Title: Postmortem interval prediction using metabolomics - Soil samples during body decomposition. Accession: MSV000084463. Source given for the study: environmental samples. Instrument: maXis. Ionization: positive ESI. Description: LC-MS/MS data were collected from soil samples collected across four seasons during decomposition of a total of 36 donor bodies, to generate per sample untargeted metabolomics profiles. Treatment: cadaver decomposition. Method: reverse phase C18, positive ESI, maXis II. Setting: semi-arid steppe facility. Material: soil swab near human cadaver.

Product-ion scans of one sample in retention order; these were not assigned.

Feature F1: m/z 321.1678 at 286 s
mz,intensity
147.122,5
149.050,22
161.081,25
179.072,18
179.109,18
196.090,15
199.073,20
199.151,15
223.055,14
245.065,15
245.163,26
263.071,18
265.098,18
267.140,27
287.080,21
301.175,31
303.141,17
307.229,14
315.122,12
319.138,24
319.190,39
321.168,100

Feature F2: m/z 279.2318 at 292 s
mz,intensity
87.895,39
91.050,42
95.068,65
95.086,68
97.068,91
111.004,41
114.074,51
126.057,39
129.097,55
133.103,48
147.118,43
149.123,42
163.140,10
163.175,18
163.203,21
167.111,37
173.131,42
188.132,66
191.149,47
197.119,45
207.140,52
207.184,51
221.074,28
223.166,100
243.206,48
245.062,32
246.085,49
261.147,38
261.213,72
263.230,42
277.118,49
277.218,46

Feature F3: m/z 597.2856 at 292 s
mz,intensity
95.048,3
113.061,4
143.072,3
165.963,4
176.099,4
183.141,6
187.073,4
239.094,4
249.103,5
276.214,3
282.134,4
294.163,3
295.189,4
300.147,4
306.163,4
325.163,5
335.177,5
337.093,6
344.194,3
367.144,4
372.070,3
379.173,4
386.191,3
387.205,4
391.101,4
404.034,4
409.185,20
411.230,4
437.209,8
575.356,3
581.308,4
594.335,3
595.294,6
595.343,10
595.409,5
597.289,100

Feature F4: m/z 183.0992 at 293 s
mz,intensity
99.946,21
116.975,6
130.959,11
131.974,10
141.963,8
159.939,19
183.097,100

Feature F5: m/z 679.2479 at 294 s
mz,intensity
207.103,2
211.104,1
235.146,1
243.099,2
261.054,1
269.059,2
297.124,1
303.128,1
335.085,2
337.019,2
337.101,42
338.094,7
339.101,3
339.214,2
341.097,1
353.198,1
361.226,1
363.201,2
364.958,1
365.008,1
365.131,100
366.135,21
367.095,1
367.148,4
367.208,5
406.127,1
501.089,1
504.206,1
609.143,1
627.364,1
633.068,1
661.300,1
661.371,2
677.322,1
677.355,2
677.402,1

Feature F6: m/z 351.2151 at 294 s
mz,intensity
97.060,4
111.111,7
143.095,7
147.052,4
149.064,10
152.116,6
194.191,2
219.096,4
233.071,5
239.144,2
251.944,5
256.063,4
271.162,3
277.229,5
287.031,5
292.239,3
305.198,3
315.115,4
315.195,5
317.141,3
318.184,7
331.288,6
333.304,2
345.851,2
349.104,5
349.144,7
349.193,28
349.309,2
349.361,2
351.210,100

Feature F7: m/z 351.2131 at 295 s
mz,intensity
111.124,14
136.065,11
147.067,3
171.120,12
181.060,20
188.129,3
203.049,9
208.078,8
225.116,17
233.081,16
249.154,10
257.112,8
259.208,11
260.129,10
263.068,7
271.111,16
286.212,4
289.163,11
292.215,10
307.133,12
307.179,10
311.137,11
319.088,10
331.173,8
333.281,13
333.303,9
335.177,13
335.224,8
337.875,8
345.650,14
348.153,10
349.148,11
349.184,41
349.216,15
351.211,100

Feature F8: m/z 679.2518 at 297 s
mz,intensity
163.046,2
233.098,2
244.100,2
249.101,2
255.081,2
267.058,2
280.203,2
329.142,2
335.080,2
335.221,5
336.996,2
337.060,13
337.102,55
338.060,3
338.106,13
339.116,4
351.226,2
365.065,11
365.133,100
365.293,2
366.139,20
367.067,3
367.120,2
367.145,8
369.199,3
411.161,2
422.266,2
435.236,3
441.256,2
546.253,2
619.360,2
661.416,2
676.341,3
677.361,2
677.423,3
679.247,3

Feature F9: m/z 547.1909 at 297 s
mz,intensity
97.067,4
121.065,2
128.957,2
176.110,2
205.191,2
227.125,2
231.064,2
233.035,3
233.078,7
234.069,2
236.094,2
238.115,3
239.740,2
251.152,2
264.187,3
269.080,2
273.182,2
307.177,2
308.208,2
335.181,2
336.987,2
337.100,100
337.168,4
337.204,2
338.062,4
338.108,12
339.106,5
339.210,2
345.139,2
358.181,2
389.178,2
447.259,2
505.260,2
545.259,2
545.311,3
545.343,2

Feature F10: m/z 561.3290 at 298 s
mz,intensity
97.059,38
109.102,36
120.083,35
139.119,37
149.019,36
181.037,35
206.087,32
207.102,33
213.079,33
213.111,36
227.129,100
231.061,39
233.164,31
245.135,65
246.148,32
247.061,35
251.130,33
293.173,54
325.200,38
337.102,92
351.210,43
355.212,60
369.234,40
373.210,40
373.236,47
374.223,69
401.213,37
418.156,47
420.214,34
525.265,42
541.358,43
543.299,67
544.315,47
545.336,36
559.244,45
559.321,33

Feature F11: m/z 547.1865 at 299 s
mz,intensity
91.035,3
125.096,3
171.099,4
189.165,2
199.100,2
203.056,3
227.125,3
228.128,4
233.060,10
234.081,4
235.203,4
247.131,2
247.928,2
277.154,2
279.143,3
291.163,2
293.136,2
300.123,2
320.894,3
335.224,4
337.106,100
338.103,9
339.113,8
353.196,2
355.862,2
381.186,2
385.135,4
398.216,2
432.210,2
435.210,2
507.304,2
509.225,2
519.359,3
527.319,2
544.082,2
545.328,5

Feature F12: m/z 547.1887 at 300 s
mz,intensity
97.092,3
125.097,3
140.860,3
175.090,2
185.131,2
187.133,3
190.121,3
209.009,2
211.135,3
229.075,2
233.023,3
233.079,12
237.139,2
254.150,2
267.018,2
290.008,2
291.004,2
307.096,3
307.141,5
309.199,5
335.146,3
335.184,2
336.990,3
337.101,100
337.221,3
338.103,24
339.115,4
353.236,2
357.223,3
446.219,2
467.286,2
497.353,3
501.252,2
545.240,3
545.272,3
545.351,7

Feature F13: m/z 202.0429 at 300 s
mz,intensity
159.152,18
167.099,7
202.045,100

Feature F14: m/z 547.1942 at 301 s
mz,intensity
97.098,3
155.114,4
171.035,4
187.088,5
189.110,9
189.950,4
209.054,3
217.143,4
225.108,3
233.081,23
246.134,5
265.185,4
305.035,3
335.205,4
335.226,4
337.102,100
337.221,4
338.104,28
339.109,5
359.238,7
360.208,3
364.173,4
369.220,6
387.181,6
387.238,15
388.218,3
469.098,3
511.304,3
512.309,6
523.069,4
528.271,4
529.325,5
545.067,3
545.236,4
545.288,10
545.351,6

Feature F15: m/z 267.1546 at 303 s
mz,intensity
115.031,19
177.158,10
191.179,22
209.120,21
225.052,12
227.072,19
232.811,6
249.177,15
265.077,5
265.159,21
267.157,100

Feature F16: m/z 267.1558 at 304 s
mz,intensity
95.077,8
109.848,3
111.080,16
165.080,5
197.186,3
205.003,9
209.102,5
210.025,8
213.166,12
231.145,10
237.195,11
238.217,13
249.109,5
249.188,6
251.198,21
265.071,10
265.140,5
267.156,100

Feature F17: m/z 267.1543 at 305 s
mz,intensity
100.049,15
109.091,18
111.087,12
190.108,13
249.231,22
250.151,13
250.188,12
257.158,8
267.154,100

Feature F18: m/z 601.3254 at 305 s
mz,intensity
123.077,26
125.098,21
189.112,25
191.072,23
192.127,19
193.110,19
225.115,16
227.107,83
227.129,89
228.127,26
229.001,16
232.045,16
243.127,34
244.129,16
261.108,46
301.116,19
303.074,22
320.195,19
335.149,19
363.176,21
365.127,78
379.204,18
395.187,25
397.210,44
398.228,24
408.054,17
413.164,17
413.211,85
414.215,35
415.236,45
529.313,17
539.258,16
583.283,100
584.318,37
585.327,20
599.315,16

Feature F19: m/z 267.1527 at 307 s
mz,intensity
125.048,74
198.056,43
199.003,26
211.113,38
223.178,49
227.122,93
247.222,78
249.142,100
249.186,58
250.128,81
250.154,65

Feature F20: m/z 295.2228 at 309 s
mz,intensity
113.096,25
121.100,23
152.063,18
153.137,15
159.106,9
166.054,17
175.107,30
205.053,20
207.116,15
209.111,23
211.003,24
215.016,22
221.139,13
229.077,17
233.170,18
235.172,8
237.095,15
241.172,17
249.149,10
253.139,16
259.198,29
261.191,16
276.856,6
277.154,18
277.212,100
278.163,21
279.195,21
279.235,42
279.713,5
279.901,11
285.049,14
293.141,22
293.205,15
295.221,66

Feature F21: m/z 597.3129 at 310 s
mz,intensity
95.045,24
99.036,22
127.076,28
139.077,30
143.069,19
197.021,19
203.089,18
229.187,17
235.161,23
245.128,20
249.117,24
279.197,19
281.140,19
321.115,16
337.104,53
338.011,17
338.111,22
339.108,23
342.207,17
354.172,18
371.203,19
390.222,19
407.037,33
427.214,22
429.242,23
437.204,18
439.181,19
481.178,20
496.316,19
498.934,17
561.325,16
594.329,33
595.194,30
595.289,59
595.330,100
595.407,21

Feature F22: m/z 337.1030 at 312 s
mz,intensity
335.218,6
337.102,100

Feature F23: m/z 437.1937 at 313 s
mz,intensity
123.079,27
124.084,36
127.114,42
177.055,31
185.114,37
189.092,26
195.058,33
197.176,37
199.151,38
201.156,23
225.066,67
225.105,25
245.035,40
261.192,49
264.186,37
265.128,49
281.226,21
282.981,42
283.268,39
324.152,31
336.236,17
341.181,42
353.202,51
361.227,37
389.079,15
394.267,24
403.209,31
404.286,26
415.189,45
417.281,25
421.222,21
422.176,39
435.193,65
435.243,100
435.274,99
435.455,10

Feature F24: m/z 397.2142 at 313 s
mz,intensity
95.089,13
107.041,12
111.081,11
123.078,15
151.111,12
175.045,14
189.046,9
189.090,11
191.106,13
197.037,11
207.133,15
211.096,10
227.053,10
227.134,9
236.180,10
247.081,14
251.115,12
263.064,14
268.182,12
271.147,15
278.204,12
282.901,12
301.112,10
301.215,14
303.229,13
321.132,12
371.216,20
377.188,10
377.273,20
379.245,9
387.221,9
395.094,17
395.149,20
395.206,19
395.240,24
397.212,100

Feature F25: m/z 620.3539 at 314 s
mz,intensity
128.050,27
163.075,28
171.084,26
179.150,26
190.115,27
205.160,29
227.051,30
227.129,100
247.213,28
249.204,28
254.118,27
266.078,29
267.141,28
301.158,28
305.137,27
307.148,53
307.218,30
334.938,33
336.209,37
337.103,54
337.234,52
349.038,36
381.096,27
393.992,28
397.222,56
415.224,40
420.234,31
567.325,28
585.335,31
586.281,30
586.380,29
599.323,27
603.320,54
617.317,48
617.357,55
617.392,38

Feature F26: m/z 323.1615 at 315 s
mz,intensity
131.089,5
160.042,6
161.064,10
171.141,6
174.061,5
176.082,15
177.094,12
183.139,5
185.090,10
188.089,5
193.069,7
193.158,5
195.106,5
197.057,5
202.099,4
203.125,4
219.142,5
223.119,4
224.106,6
243.130,4
248.083,5
259.139,5
259.169,7
263.165,5
268.104,5
269.117,4
280.150,4
287.172,5
296.048,5
303.214,5
305.162,5
307.157,6
307.181,4
321.144,9
321.207,42
323.160,100

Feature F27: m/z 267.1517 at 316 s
mz,intensity
99.047,100
133.093,60
144.962,74
155.103,44
156.998,46
189.171,92
234.126,25
246.038,56
249.140,54
249.176,51
250.188,61
251.213,42
261.089,100
265.156,71

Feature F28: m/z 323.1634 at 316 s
mz,intensity
105.069,6
121.074,6
133.062,7
149.048,6
151.064,7
159.067,9
159.085,8
161.060,7
163.137,6
165.082,13
166.119,7
170.069,6
171.076,9
176.049,10
176.071,24
177.083,7
181.164,10
185.097,7
215.109,8
231.056,8
238.083,9
243.099,6
245.216,7
253.140,7
260.173,7
263.146,7
265.114,6
266.087,6
269.107,14
281.112,6
296.138,6
305.128,6
306.025,9
321.109,8
321.203,30
323.168,100

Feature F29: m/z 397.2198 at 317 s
mz,intensity
98.106,9
105.031,10
122.106,6
124.971,9
135.117,14
165.118,9
175.098,11
195.056,6
211.083,6
215.119,7
219.040,9
219.139,11
231.065,6
243.201,7
249.209,6
252.214,8
263.074,10
276.166,6
295.225,10
300.184,8
301.194,11
311.060,10
311.139,6
335.176,6
337.103,8
351.201,9
357.205,6
366.244,13
369.206,8
370.196,7
372.111,6
379.180,6
389.218,7
395.175,10
395.254,6
397.220,100

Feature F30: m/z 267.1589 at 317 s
mz,intensity
109.097,67
123.082,100
125.101,60
127.109,73
195.118,46
207.067,60
249.108,60
251.185,79
265.148,89
265.207,51

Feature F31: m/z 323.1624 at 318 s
mz,intensity
99.084,17
119.086,22
125.027,14
153.014,21
175.069,12
176.079,18
178.085,31
189.040,16
189.085,17
198.047,20
201.085,18
209.154,10
219.091,14
220.091,13
229.046,22
244.117,7
265.189,19
271.208,25
280.244,10
281.108,15
283.231,16
284.221,17
288.198,13
289.186,29
292.156,14
297.033,16
306.214,12
321.138,29
321.186,33
321.206,34
321.237,21
323.161,100

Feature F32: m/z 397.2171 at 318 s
mz,intensity
101.064,23
105.033,19
113.093,29
137.056,21
173.077,28
189.100,23
193.125,21
197.802,7
213.079,29
227.131,17
279.119,17
279.208,12
285.091,28
313.146,18
335.181,25
337.107,30
342.153,23
345.203,16
359.218,14
363.276,14
369.196,14
375.062,19
377.247,20
379.259,11
395.009,10
395.114,38
395.224,30
395.252,21
395.272,23
397.217,100

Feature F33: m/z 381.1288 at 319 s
mz,intensity
107.055,46
107.092,28
117.083,7
119.087,34
139.106,21
160.991,28
167.061,21
177.133,19
187.112,29
191.112,34
211.131,38
224.956,20
226.071,7
254.046,31
261.109,35
265.224,29
315.828,18
320.234,26
321.159,23
323.179,25
328.180,29
334.162,12
339.147,14
343.204,27
361.202,41
361.274,21
362.188,40
363.216,38
365.207,10
366.250,6
372.194,34
379.102,19
379.161,80
379.193,73
379.240,100

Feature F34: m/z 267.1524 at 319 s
mz,intensity
111.081,26
175.145,13
179.003,13
181.071,12
189.127,17
209.116,22
232.130,22
243.058,14
249.140,10
249.174,21
251.195,32
265.096,10
267.151,100

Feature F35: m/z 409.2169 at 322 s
mz,intensity
95.103,16
149.061,14
169.102,10
177.131,11
177.149,8
191.078,10
191.109,22
192.103,7
239.055,11
241.986,9
244.059,4
245.227,14
253.179,9
263.241,13
273.255,7
279.229,8
279.788,4
287.048,13
293.149,9
295.247,5
312.759,8
319.204,12
333.201,9
378.248,10
387.219,3
390.032,9
391.270,12
392.327,15
393.381,10
407.157,10
407.219,12
407.250,13
409.219,100

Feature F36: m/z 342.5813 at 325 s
mz,intensity
92.963,6
93.053,5
104.991,5
105.033,49
106.036,4
106.075,5
133.099,4
149.058,36
149.117,6
150.043,6
150.066,22
151.986,4
163.072,100
164.078,10
168.116,4
177.000,5
195.008,6
204.958,4
212.981,4
219.987,7
227.126,6
239.001,26
241.034,6
243.126,5
246.001,5
261.218,5
263.015,5
281.020,10
283.022,43
284.030,17
285.014,9
286.981,4
308.006,5
324.215,6
327.177,5
340.082,8

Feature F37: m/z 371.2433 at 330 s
mz,intensity
97.087,2
97.102,8
108.090,6
109.099,4
121.062,3
125.093,16
126.106,6
127.083,6
127.116,12
133.070,6
135.069,4
137.094,5
146.104,1
147.011,2
147.115,4
149.053,4
171.102,12
189.062,5
189.116,22
190.117,6
195.120,6
201.073,5
227.053,6
227.120,4
229.154,5
233.039,6
249.156,1
259.090,4
279.241,4
313.175,2
319.215,3
334.256,6
369.232,3
369.361,6
371.247,100

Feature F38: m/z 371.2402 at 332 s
mz,intensity
98.104,6
109.056,7
109.095,9
125.092,11
137.053,6
153.098,4
171.102,7
173.092,4
177.131,5
179.130,8
181.076,4
189.051,5
189.119,13
198.156,4
199.096,6
211.133,6
221.056,5
227.114,6
229.188,4
241.035,6
243.079,3
243.127,7
245.069,3
253.198,4
261.149,4
263.038,5
267.190,5
277.225,4
295.234,4
319.119,4
334.246,7
352.257,7
359.252,4
369.262,11
369.350,5
371.243,100

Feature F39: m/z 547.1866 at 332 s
mz,intensity
185.129,2
189.162,3
196.211,3
231.099,2
233.051,9
233.077,28
259.166,2
265.266,3
275.036,3
291.140,2
297.239,2
323.184,3
335.184,2
337.104,100
337.195,2
337.231,7
338.019,2
338.103,17
339.062,2
339.094,3
339.123,4
339.175,3
339.247,5
343.171,2
354.205,3
361.220,2
370.197,3
377.204,3
389.186,4
391.236,3
433.252,3
485.328,2
512.293,2
513.293,2
531.331,4
545.315,14

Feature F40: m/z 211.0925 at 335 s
mz,intensity
95.084,19
105.031,75
139.033,21
149.056,100
178.998,5
193.110,15
193.143,16
196.095,18
197.003,12
